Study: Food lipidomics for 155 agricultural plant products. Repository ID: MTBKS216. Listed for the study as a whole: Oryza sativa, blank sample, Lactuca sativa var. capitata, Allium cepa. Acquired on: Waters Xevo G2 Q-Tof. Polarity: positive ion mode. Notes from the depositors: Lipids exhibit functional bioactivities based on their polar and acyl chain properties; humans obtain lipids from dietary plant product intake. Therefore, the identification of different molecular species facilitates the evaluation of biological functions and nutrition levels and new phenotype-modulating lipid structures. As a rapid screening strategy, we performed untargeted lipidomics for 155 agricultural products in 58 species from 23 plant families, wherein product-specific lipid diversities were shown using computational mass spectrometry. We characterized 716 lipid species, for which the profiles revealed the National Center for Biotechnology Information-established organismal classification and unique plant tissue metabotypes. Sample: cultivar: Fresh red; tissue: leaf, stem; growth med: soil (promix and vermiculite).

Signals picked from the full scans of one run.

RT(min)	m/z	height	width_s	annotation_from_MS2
0.23	381.079	1.6e3	4
0.24	395.072	8.7e3	3
0.25	118.087	2.7e3	9
0.25	198.923	2.3e3	3
0.25	177.053	2.2e3	7
0.25	553.008	1.7e3	9
0.28	374.996	1.9e4	4
0.28	497.041	5.1e3	7
0.28	499.055	3.9e3	9
0.28	351.014	3.6e3	7
0.28	306.989	3.5e3	4
0.28	376.997	3.4e3	9
0.28	216.976	3.3e3	11
0.28	195.066	3.2e3	5
0.28	210.991	3.1e3	7
0.31	503.049	3.7e4	8
0.31	501.038	3.5e4	8
0.31	411.024	1.2e4	8
0.31	267.017	9.2e3	8
0.31	341.034	8.4e3	13
0.31	359.029	6.9e3	8
0.31	337.041	5.6e3	9
0.31	517.034	5.0e3	8
0.31	251.022	4.9e3	10
0.31	533.012	4.5e3	9
0.31	313.060	4.3e3	7
0.31	519.044	4.0e3	8
0.31	133.014	3.6e3	7
0.31	145.033	3.6e3	7
0.31	354.996	3.4e3	15
0.31	115.076	3.0e3	8
0.31	450.992	2.8e3	13
0.31	179.019	2.5e3	8
0.35	113.041	3.0e4	11
0.35	131.052	2.0e4	9
0.35	203.056	1.0e4	13
0.35	192.981	6.6e3	9
0.39	282.994	2.2e4	11
0.39	145.013	1.6e4	10
0.39	163.024	7.6e3	9
0.39	205.071	6.8e3	9
0.39	122.993	5.6e3	9
0.39	396.029	2.7e3	9
0.39	101.041	2.3e3	10
0.42	285.009	2.4e4	11
0.42	323.025	1.8e4	10
0.42	397.044	1.6e4	9
0.42	235.028	1.5e4	13
0.42	129.036	1.2e4	13
0.42	194.995	7.2e3	12
0.42	174.970	5.8e3	10
0.42	287.007	4.4e3	8
0.42	161.009	4.4e3	18
0.42	111.025	3.5e3	10
0.42	473.107	2.7e3	8
0.42	314.965	2.7e3	8
0.42	176.985	2.4e3	14
0.45	325.041	2.5e4	14
0.45	429.012	2.3e3	16
0.51	316.982	8.3e3	10
0.51	187.131	4.0e3	11
0.53	193.122	2.6e4	9
0.57	357.013	3.6e3	9
0.62	269.200	7.8e4	8	C18H24N2 [M+H]+
0.62	225.196	5.5e3	8
0.63	184.099	3.5e3	7
0.64	268.191	2.8e4	8
0.64	185.106	4.3e3	6
0.73	266.998	2.0e3	2
0.78	227.062	7.1e3	4
0.78	517.014	2.8e3	17
0.79	267.185	3.7e4	6
0.80	227.064	7.2e3	8
0.86	464.926	2.1e3	10
0.87	466.925	2.9e3	9
0.87	227.165	2.4e3	7
0.87	267.000	2.2e3	11
0.89	324.235	3.9e3	9
0.94	314.268	2.2e3	8
0.96	453.323	1.0e4	8
0.98	435.293	6.4e3	8
0.99	452.320	4.1e4	8	C22H46NO8+
0.99	454.325	1.7e3	6
1.00	317.195	2.1e3	9
1.06	316.284	1.2e4	8
1.13	297.196	3.0e3	8
1.23	310.121	1.9e3	3
1.23	314.269	2.3e3	5
1.24	309.119	9.8e3	6
1.25	105.001	2.7e3	6
1.25	161.064	2.7e3	5
1.27	149.024	5.3e3	6
1.30	316.283	5.8e3	7
1.47	353.267	2.1e3	7
1.48	409.273	4.3e3	7
1.49	318.300	2.8e4	6
1.51	410.275	1.8e3	4
1.57	520.338	8.0e3	5
1.59	298.274	5.6e3	5
1.59	316.284	1.9e3	11
1.61	583.414	1.8e3	8
1.63	403.233	2.2e3	4
1.69	409.273	1.9e3	3
1.69	228.232	1.7e3	4
1.71	302.302	2.1e3	4
1.75	274.159	7.2e3	4
1.77	545.349	2.2e3	5
1.78	487.298	6.3e3	4
1.79	504.323	1.2e4	4
1.81	398.292	3.1e3	5
1.82	228.232	1.4e4	5
1.87	1012.811	3.7e3	4
1.87	1012.562	1.7e3	3
1.88	1013.062	4.2e3	4
1.89	344.316	3.8e3	4
1.90	330.302	2.3e3	3
1.90	496.342	4.1e3	5
1.93	291.219	2.0e3	4
1.94	319.284	1.9e3	3
1.97	393.279	3.1e3	3
1.97	384.311	8.6e3	3
1.97	297.207	3.5e3	3
1.97	274.160	2.4e3	2
1.97	375.267	4.2e3	3
1.97	353.267	2.5e3	6
1.97	227.127	2.4e3	2
2.03	619.433	7.6e3	3
2.03	618.428	5.7e3	4
2.03	686.449	2.2e3	5
2.04	674.439	2.5e3	8
2.04	754.474	2.1e3	5
2.07	324.286	2.0e3	2
2.08	259.207	2.5e3	3
2.09	259.204	2.2e3	3
2.09	242.249	2.8e3	3
2.09	285.220	2.0e3	5
2.14	383.315	4.3e3	5
2.16	566.381	1.5e5	5
2.18	712.463	1.7e3	6
2.22	337.275	1.7e3	4
2.23	599.409	7.4e3	7
2.23	617.419	5.4e3	6
2.26	263.236	2.5e3	8
2.26	355.285	1.9e3	7
2.27	315.253	4.6e4	4
2.27	1142.671	5.3e3	3
2.27	1143.000	4.7e3	3
2.27	241.179	4.6e3	3
2.27	301.238	3.7e3	4
2.29	1143.331	3.2e3	4
2.29	814.522	2.5e3	5
2.31	800.507	3.4e3	5
2.32	726.479	1.1e4	4
2.32	601.417	3.7e3	7
2.32	732.439	3.5e3	3
2.32	772.478	3.2e3	4
2.32	529.389	2.1e3	3
2.35	256.263	8.2e4	4
2.35	511.518	1.1e4	4	C32H67N2O2+
2.35	702.468	4.2e3	6
2.37	826.525	1.8e3	6
2.39	660.421	3.0e3	5
2.42	784.475	2.7e3	3
2.45	638.438	2.3e3	9
2.47	1136.998	1.3e4	5
2.47	638.430	2.4e3	6
2.47	790.523	2.2e3	6
2.49	566.399	4.9e3	6
2.51	748.475	1.0e4	5
2.53	678.468	4.6e3	7
2.53	270.279	2.6e3	8
2.55	601.422	1.1e5	9	C40H57O4+
2.55	600.415	6.0e4	10
2.55	583.413	3.6e4	9
2.55	565.403	1.3e4	9
2.55	181.122	3.2e3	10
2.56	636.422	8.6e3	5
2.56	599.408	7.6e3	11
2.58	308.294	2.7e3	4
2.58	415.296	1.7e3	7
2.59	828.535	9.6e3	6
2.59	824.549	4.7e3	6
2.63	786.489	1.8e4	5
2.63	617.420	4.4e3	12
2.65	282.223	3.7e4	4
2.70	601.423	2.9e5	5	C40H57O4+
2.70	1071.898	3.5e3	5
2.70	491.352	2.9e3	5
2.70	1072.229	2.8e3	3
2.70	1072.567	2.0e3	5
2.70	228.198	1.9e3	8
2.71	822.534	5.6e3	6
2.73	823.552	2.2e3	6
2.76	804.536	8.9e3	6
2.78	284.296	7.2e4	8
2.78	762.490	4.9e4	4
2.78	800.509	1.7e3	5
2.88	310.308	3.8e3	5
2.92	1066.232	6.8e3	3
2.92	1067.566	5.2e3	3
2.92	822.540	2.8e3	3
2.92	1067.911	1.9e3	3
2.93	776.505	6.1e3	3
2.93	824.546	4.5e3	4
2.93	777.504	2.4e3	7
2.96	773.518	9.9e3	4
2.96	611.467	9.8e3	5
2.96	808.555	8.8e3	4
2.96	789.516	7.5e3	4
2.96	813.515	5.0e3	4
2.96	811.495	3.8e3	5
2.96	627.463	3.8e3	5
2.97	806.540	1.0e4	5
2.97	609.448	2.3e3	5
3.05	602.428	2.6e4	8
3.05	585.428	1.8e4	6
3.05	567.421	3.2e3	12
3.07	584.422	9.3e3	8
3.07	599.407	4.1e3	8
3.12	391.284	7.0e4	6	C24H39O4+
3.12	149.024	2.4e4	6
3.12	167.035	1.3e4	6
3.12	279.160	1.0e4	6
3.12	209.082	3.5e3	6
3.12	798.576	2.4e3	8
3.12	790.533	2.0e3	11
3.17	395.367	2.1e4	6
3.17	808.554	1.7e4	6
3.17	592.456	1.6e4	6
3.17	371.317	3.3e3	6
3.17	798.557	2.3e3	6
3.20	856.521	1.5e5	6
3.20	796.548	3.4e3	10
3.21	788.544	3.3e3	6
3.21	842.552	1.6e3	6
3.22	784.547	5.0e3	3
3.24	782.499	4.1e3	3
3.24	765.467	2.0e3	4
3.25	312.326	4.6e4	3
3.25	580.457	2.2e3	4
3.27	383.363	1.9e3	5
3.30	738.508	3.6e3	4
3.32	784.513	3.8e3	5
3.32	767.492	2.0e3	3
3.32	425.800	1.8e3	9
3.34	338.342	2.9e4	4
3.34	986.593	2.4e3	6
3.34	818.551	5.0e3	7
3.34	808.543	2.9e3	8
3.34	810.568	2.6e3	6
3.34	772.539	1.7e3	6
3.37	858.535	4.4e4	6
3.37	940.598	1.2e4	6	C50H86NO15+
3.37	798.555	2.8e3	4
3.37	952.613	1.8e3	6
3.40	594.471	1.8e4	6	C35H64NO6+
3.40	398.384	9.0e3	5
3.40	338.278	2.6e3	10
3.43	832.522	2.9e3	5
3.43	351.267	2.4e3	6
3.44	551.422	4.0e5	5
3.44	568.424	5.8e4	7
3.44	569.430	5.3e4	5
3.44	533.413	7.2e3	5
3.44	345.257	6.9e3	5
3.44	419.314	6.8e3	9
3.44	459.359	6.6e3	5
3.44	429.315	4.2e3	4
3.46	613.421	1.4e4	8
3.46	567.417	1.3e4	6
3.46	585.429	1.0e4	6
3.46	740.521	6.7e3	7
3.49	834.535	1.1e5	6
3.49	784.552	5.0e3	10
3.49	959.568	2.1e3	11
3.49	786.544	1.7e3	15
3.52	955.614	5.9e5	9
3.52	957.618	4.6e4	9
3.52	850.538	9.7e3	7
3.56	760.509	1.7e5	7
3.56	571.469	1.2e5	7
3.56	743.483	9.8e4	7
3.60	778.534	2.9e5	11	PC 36:6, C44H76NO8P [M+H]+
3.60	1489.989	1.8e4	11
3.60	1523.026	1.4e4	7
3.60	824.530	1.2e4	13
3.60	1507.015	1.1e4	7
3.60	781.544	7.3e3	9
3.60	1525.036	6.3e3	9
3.63	573.485	1.1e5	13
3.63	745.498	8.1e4	9	C40H73O10P [M+H]+
3.63	763.528	6.8e4	9
3.63	790.541	6.1e3	15
3.67	726.503	3.8e4	8
3.67	568.425	2.5e4	8
3.67	597.484	7.4e3	8
3.67	788.538	5.2e3	8
3.70	956.626	8.5e4	6
3.70	551.422	7.7e4	8
3.70	852.555	5.3e4	13	PI 34:2, C43H79O13P [M+NH4]+
3.70	835.530	5.1e4	8
3.70	700.489	3.4e4	13
3.70	958.628	1.7e4	15
3.70	754.535	1.5e4	8
3.70	903.560	3.4e3	6
3.77	792.559	2.7e6	9
3.77	613.480	3.5e5	9	C39H64O5 [M+H]+
3.77	1567.083	1.8e5	11
3.77	775.534	3.6e4	11
3.77	335.257	3.1e4	9
3.77	757.522	1.5e4	8
3.77	616.490	5.7e3	8
3.81	780.550	4.1e5	9	C44H78NO8P [M+H]+
3.81	764.539	5.9e4	9
3.81	575.501	5.6e4	20
3.81	747.513	3.8e4	9
3.81	812.553	2.3e4	11
3.81	702.504	1.9e4	11
3.81	1465.029	9.4e3	9
3.81	1527.051	8.7e3	9
3.81	742.537	8.4e3	13
3.81	1477.037	6.5e3	9
3.81	862.571	4.7e3	11
3.81	814.550	4.7e3	15
3.81	784.562	2.7e3	7
3.85	932.627	6.8e5	9
3.85	728.519	4.1e4	9	PC 32:3, C40H74NO8P [M+H]+
3.85	549.486	2.5e4	7
3.85	1491.038	1.6e4	7
3.85	711.494	9.2e3	11
3.85	599.502	8.1e3	13
3.85	313.272	3.7e3	17
3.85	1502.042	2.2e3	9
3.89	958.642	9.2e4	6
3.89	768.554	2.3e4	7
3.89	806.561	5.8e3	9
3.89	762.546	2.7e3	11
3.89	807.575	2.5e3	15
3.89	1441.023	1.9e3	9
3.92	756.550	8.0e5	8	PC 34:3, C42H78NO8P [M+H]+
3.92	891.559	1.1e4	6
3.92	1479.056	6.8e3	8
3.92	1530.086	2.4e3	13
3.92	760.507	1.8e3	13
3.92	761.528	1.8e3	15
3.96	794.575	3.4e5	6
3.96	714.504	1.5e5	6	PE 34:3, C39H72NO8P [M+H]+
3.96	615.497	4.7e4	10
3.96	1538.109	3.1e4	13
3.96	723.516	1.0e4	8
3.96	1560.112	1.0e4	6
3.96	552.506	9.4e3	10
3.96	1506.076	5.6e3	10
3.96	617.508	5.3e3	13
3.96	1534.098	4.5e3	9
3.96	1437.023	1.9e3	6
3.99	782.566	1.4e6	9
3.99	1564.126	3.4e4	9
3.99	1523.085	2.3e4	7
3.99	1496.065	2.3e4	9
3.99	744.551	1.8e4	13
3.99	1454.022	1.1e4	7
3.99	743.532	5.6e3	18
3.99	1517.063	5.5e3	9
3.99	1463.026	2.5e3	8
4.03	740.520	2.6e5	11	PE 36:4, C41H74NO8P [M+H]+
4.03	704.520	6.3e4	9
4.03	577.517	3.6e4	7
4.03	1469.054	3.1e4	9
4.03	687.493	1.5e4	9
4.03	1480.035	1.4e4	13
4.03	946.645	7.9e3	9
4.03	750.535	7.3e3	7
4.03	1443.038	7.1e3	13
4.03	1489.046	5.5e3	9
4.03	840.618	5.0e3	13
4.03	1495.059	1.7e3	13
4.03	1456.014	1.7e3	13
4.07	934.643	7.7e4	7
4.07	732.551	1.4e4	9
4.07	730.536	1.1e4	9
4.07	690.504	3.9e3	9
4.07	601.521	2.4e3	13
4.07	678.505	1.7e3	11
4.10	808.582	3.6e4	9
4.10	792.568	2.1e3	11
4.14	770.573	1.7e5	8
4.14	1516.123	7.3e4	6
4.14	591.496	3.3e4	6
4.14	1519.132	1.1e4	6
4.14	1541.125	6.7e3	9
4.14	816.619	3.6e3	17
4.14	1513.114	3.5e3	11
4.14	753.546	3.0e3	8
4.14	1515.111	2.6e3	10
4.17	758.566	1.7e6	8	PC 34:2, C42H80NO8P [M+H]+
4.17	1474.077	6.8e4	10
4.17	1433.035	5.8e4	6
4.17	1499.097	2.7e3	15
4.21	716.519	5.8e5	9	PE 34:2, C39H74NO8P [M+H]+
